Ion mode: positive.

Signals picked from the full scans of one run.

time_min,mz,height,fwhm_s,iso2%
9.89,102.097,4.1e0,2,-
9.90,159.971,1.9e1,4,-
9.90,156.987,1.2e1,4,-
9.90,113.018,1.1e1,5,-
9.90,243.889,9.1e0,4,-
9.90,126.958,7.1e0,5,-
9.90,443.749,2.0e0,4,-
9.91,126.966,8.1e0,8,-
9.92,139.022,4.1e0,7,-
9.94,157.990,9.6e0,5,-
9.94,153.986,9.5e0,4,-
9.94,304.891,5.1e0,5,-
9.94,204.967,3.0e0,5,-
9.94,172.000,1.5e1,5,-
9.94,145.933,9.4e0,4,-
9.94,183.996,3.0e0,5,-
9.95,115.967,2.6e1,20,-
9.96,201.009,6.1e0,3,-
9.96,160.975,4.1e0,5,-
9.97,213.892,5.1e0,3,-
9.97,119.966,3.0e0,5,-
9.98,102.122,3.0e0,4,-
9.99,145.958,6.7e0,5,-
9.99,416.226,6.1e0,4,-
9.99,176.974,5.1e0,4,-
10.00,100.009,7.1e0,8,-
10.01,109.025,4.1e0,3,-
10.02,112.967,1.3e1,8,-
10.02,303.894,1.1e1,5,-
10.02,147.969,5.8e0,3,-
10.02,101.075,4.1e0,5,-
10.03,113.013,1.3e1,5,-
10.05,112.517,1.2e1,3,-
10.05,102.129,4.1e0,5,-
10.05,130.968,3.7e1,15,-
10.06,169.982,1.9e1,3,-
10.06,158.002,1.2e1,3,-
10.06,100.013,9.1e0,10,-
10.06,201.024,4.1e0,4,-
10.08,243.889,6.1e0,4,-
10.08,126.964,5.1e0,5,-
10.08,244.897,3.0e0,5,-
10.09,156.957,8.0e0,5,-
10.10,139.990,2.9e1,14,-
10.10,113.019,1.2e1,11,-
10.11,241.885,1.9e1,10,-
10.11,199.981,6.3e0,4,-
10.11,110.523,5.1e0,6,-
10.11,111.119,6.1e0,5,-
10.11,125.967,5.1e0,5,-
10.11,153.128,4.1e0,5,-
10.11,149.021,2.0e0,5,-
10.12,144.979,7.1e0,4,-
10.12,116.974,3.0e0,3,-
10.13,415.213,1.4e1,8,-
10.13,242.890,6.1e0,3,-
10.13,256.902,4.1e0,3,-
10.14,102.130,5.1e0,4,-
10.15,346.294,2.1e1,5,-
10.15,169.978,1.4e1,4,-
10.15,114.968,1.0e1,6,-
10.15,274.872,5.7e0,3,-
10.16,101.008,5.1e0,5,-
10.16,337.242,1.6e1,6,-
10.16,140.995,1.4e1,8,-
10.16,366.657,7.1e0,3,-
10.17,497.319,3.6e1,3,-
10.17,731.302,2.0e1,4,-
10.18,730.282,2.8e1,6,-
10.18,367.148,2.6e1,5,-
10.18,112.968,8.2e0,3,-
10.18,191.183,7.1e0,3,-
10.18,447.244,4.1e0,3,-
10.18,568.266,3.2e0,4,-
10.19,694.410,3.0e1,9,-
10.19,127.970,7.1e0,7,-
10.20,366.154,2.2e1,5,-
10.20,732.296,6.1e0,3,-
10.21,261.225,1.7e1,6,-
10.22,659.367,2.1e1,9,-
10.22,153.983,8.1e0,6,-
10.22,403.835,3.0e0,3,-
10.22,139.991,2.3e1,4,-
10.22,115.966,2.2e1,7,-
10.22,158.004,1.3e1,2,-
10.22,704.220,3.0e0,3,-
10.23,381.260,1.6e1,6,-
10.24,695.401,1.0e1,7,-
10.25,143.959,1.4e1,3,-
10.25,117.933,1.0e1,5,-
10.26,213.898,5.1e0,3,-
10.26,382.263,4.1e0,4,-
10.26,416.238,3.1e0,4,-
10.26,111.115,3.0e0,3,-
10.26,368.642,3.0e0,4,-
10.27,100.012,9.1e0,3,-
10.27,336.273,4.1e0,5,-
10.27,102.509,2.0e0,7,-
10.27,112.519,1.0e1,6,-
10.27,117.962,8.1e0,6,-
10.28,699.368,2.4e1,8,-
10.28,367.154,1.7e1,4,-
10.29,111.984,2.5e1,4,-
10.29,143.962,2.3e1,6,-
10.29,161.984,2.0e0,5,-
10.30,167.979,4.1e0,4,-
10.31,100.511,2.6e1,29,-
10.31,335.265,1.8e1,6,-
10.31,112.964,1.3e1,9,-
10.31,102.130,5.1e0,5,-
10.33,169.977,1.2e1,5,-
10.33,185.983,4.1e0,5,-
10.33,109.521,3.0e0,5,-
10.33,731.305,1.1e1,3,-
10.33,165.985,9.5e0,13,-
10.33,121.103,4.1e0,5,-
10.34,112.959,1.5e1,4,-
10.34,117.935,7.1e0,3,-
10.34,109.028,3.0e0,4,-
10.35,158.008,1.6e1,5,-
10.35,114.023,5.1e0,3,-
10.36,102.086,6.1e0,3,-
10.36,695.414,6.1e0,3,-
10.36,149.953,5.1e0,5,-
10.37,115.968,2.0e1,9,-
10.37,346.301,1.7e1,7,-
10.38,184.988,2.0e1,6,-
10.38,213.907,3.0e0,3,-
10.38,660.371,9.1e0,10,-
10.39,404.344,1.1e1,5,-
10.39,109.515,4.1e0,3,-
10.39,111.122,3.0e0,4,-
10.40,114.973,8.1e0,7,-
10.40,102.028,7.1e0,5,-
10.40,347.295,3.0e0,6,-
10.40,332.881,2.0e0,5,-
10.43,694.412,3.1e1,4,-
10.43,577.279,6.1e0,6,-
10.44,154.994,1.7e1,3,-
10.44,125.968,3.0e0,4,-
10.44,142.991,8.9e0,5,-
10.44,359.245,4.1e0,5,-
10.44,171.155,4.1e0,4,-
10.45,186.959,3.5e1,6,-
10.45,497.317,2.3e1,6,-
10.45,452.266,6.0e0,2,-
10.45,124.963,4.1e0,5,-
10.45,350.250,2.0e0,3,-
10.46,699.369,2.9e1,8,-
10.46,139.995,2.9e1,8,-
10.46,367.148,2.6e1,5,-
10.46,497.311,1.9e1,7,-
10.46,117.965,1.1e1,4,-
10.46,114.017,4.1e0,3,-
10.47,241.889,2.0e1,3,-
10.47,143.043,5.1e0,4,-
10.48,115.963,1.5e1,7,-
10.48,159.969,1.5e1,10,-
10.48,102.130,7.1e0,8,-
10.49,731.285,2.2e1,4,-
10.49,696.397,9.1e0,4,-
10.49,258.886,8.2e0,5,-
10.50,143.959,2.5e1,5,-
10.50,110.518,8.9e0,4,-
10.50,662.352,2.0e0,3,-
10.51,184.988,2.2e1,5,-
10.51,109.522,4.1e0,4,-
10.51,100.962,3.0e0,5,-
10.53,130.968,3.8e1,21,-
10.54,335.260,2.5e1,4,-
10.54,367.145,1.6e1,5,-
10.54,112.519,1.2e1,6,-
10.55,115.966,2.1e1,4,-
10.55,101.506,4.1e0,5,-
10.56,111.521,2.2e1,24,-
10.56,303.888,7.1e0,7,-
10.57,477.297,2.8e1,8,-
10.57,336.273,9.1e0,4,-
10.58,139.992,3.4e1,5,-
10.58,100.012,8.1e0,11,-
10.58,137.984,7.1e0,6,-
10.59,404.801,2.0e0,3,-
10.60,144.986,1.0e1,3,-
10.60,167.982,2.5e0,3,-
10.60,111.986,2.4e1,5,-
10.61,201.007,5.1e0,3,-
10.62,492.266,1.4e1,5,-
10.64,154.988,2.0e1,4,-
10.65,241.887,2.4e1,11,-
10.65,101.012,6.1e0,6,-
10.66,169.973,1.0e1,3,-
10.66,102.033,5.1e0,5,-
10.66,110.946,2.0e0,4,-
10.66,733.278,2.0e0,5,-
10.66,100.459,3.0e0,4,-
10.67,114.968,8.1e0,3,-
10.67,110.976,4.7e0,4,-
10.68,187.964,1.0e1,5,-
10.71,115.970,2.0e1,5,-
10.71,659.359,4.1e0,3,-
